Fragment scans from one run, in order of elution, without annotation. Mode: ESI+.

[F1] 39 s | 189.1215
132.102 ... 999, 189.124 ... 534, 86.095 ... 460, 143.117 ... 278, 144.108 ... 142, 165.035 ... 74, 98.974 ... 62, 131.977 ... 62, 133.106 ... 62, 121.967 ... 59, 171.114 ... 57, 153.050 ... 47, 128.044 ... 40, 125.000 ... 38, 84.080 ... 36

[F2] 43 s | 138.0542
138.056 ... 999, 94.064 ... 308, 120.996 ... 143, 91.051 ... 122, 120.043 ... 84, 124.066 ... 84

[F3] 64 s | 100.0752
100.074 ... 999, 86.005 ... 89, 88.023 ... 76

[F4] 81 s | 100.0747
100.077 ... 999, 97.009 ... 191, 97.030 ... 103

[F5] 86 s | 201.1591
201.157 ... 999, 128.108 ... 204, 159.151 ... 176, 142.121 ... 166, 86.096 ... 163, 144.844 ... 104, 178.111 ... 101, 195.968 ... 94, 100.928 ... 88, 84.958 ... 79, 159.959 ... 75, 161.097 ... 75, 154.980 ... 69, 159.115 ... 69, 180.111 ... 69, 145.133 ... 47, 195.018 ... 47, 163.144 ... 41

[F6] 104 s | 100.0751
100.078 ... 999, 87.002 ... 153, 87.506 ... 103

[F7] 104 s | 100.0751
100.075 ... 999, 89.523 ... 140

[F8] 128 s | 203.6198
84.080 ... 999, 91.055 ... 763, 116.068 ... 246, 132.091 ... 138, 109.088 ... 128, 92.058 ... 114, 155.120 ... 111, 101.949 ... 101, 85.085 ... 91, 173.131 ... 81, 121.061 ... 74, 157.981 ... 71, 117.068 ... 67, 98.977 ... 54, 142.085 ... 54, 143.076 ... 54, 110.095 ... 50

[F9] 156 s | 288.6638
168.102 ... 999, 219.114 ... 985, 126.091 ... 770, 217.116 ... 670, 195.090 ... 609, 257.131 ... 433, 83.084 ... 394, 159.093 ... 380, 145.043 ... 365, 280.160 ... 283, 239.083 ... 279, 120.046 ... 276, 220.113 ... 240, 124.075 ... 218, 108.075 ... 200, 148.071 ... 200, 180.074 ... 193, 221.117 ... 190, 287.140 ... 186, 225.108 ... 179, 287.126 ... 172, 125.001 ... 165

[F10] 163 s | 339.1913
164.071 ... 999, 182.081 ... 851, 136.075 ... 465, 165.073 ... 219, 183.084 ... 184, 289.155 ... 112, 83.084 ... 95, 337.111 ... 93, 164.044 ... 90, 126.090 ... 88, 137.079 ... 88, 95.085 ... 81, 138.094 ... 79, 274.097 ... 76, 152.059 ... 74, 307.161 ... 72, 180.044 ... 67, 184.095 ... 64, 334.013 ... 60, 294.184 ... 57, 180.095 ... 55, 215.109 ... 55

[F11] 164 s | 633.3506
344.172 ... 999, 343.165 ... 833, 285.159 ... 224, 271.143 ... 158, 269.128 ... 145, 211.121 ... 142, 345.176 ... 135, 270.134 ... 101, 469.258 ... 94, 225.139 ... 76, 284.150 ... 71, 89.060 ... 69, 209.110 ... 67, 239.153 ... 63, 133.085 ... 61, 210.113 ... 56, 223.124 ... 53, 197.106 ... 53, 329.149 ... 53, 283.145 ... 52, 630.328 ... 51, 512.237 ... 48

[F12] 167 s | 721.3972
721.392 ... 999, 133.086 ... 376, 89.061 ... 348, 718.382 ... 286, 718.884 ... 188, 177.111 ... 182, 199.097 ... 94, 261.132 ... 88, 155.070 ... 77, 349.183 ... 72, 87.042 ... 68, 569.317 ... 62, 207.053 ... 55, 719.380 ... 55, 180.098 ... 54, 283.172 ... 54, 525.281 ... 53, 130.064 ... 51, 219.116 ... 49, 613.340 ... 48, 305.155 ... 47, 437.236 ... 46

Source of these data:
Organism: Homo sapiens
MS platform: maXis
Run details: method: reverse phase C18, ESI positive, maXis II; material: feces; clinical group: liver cirrhosis; extract: methanol-water (1:1)
Dataset: twin study
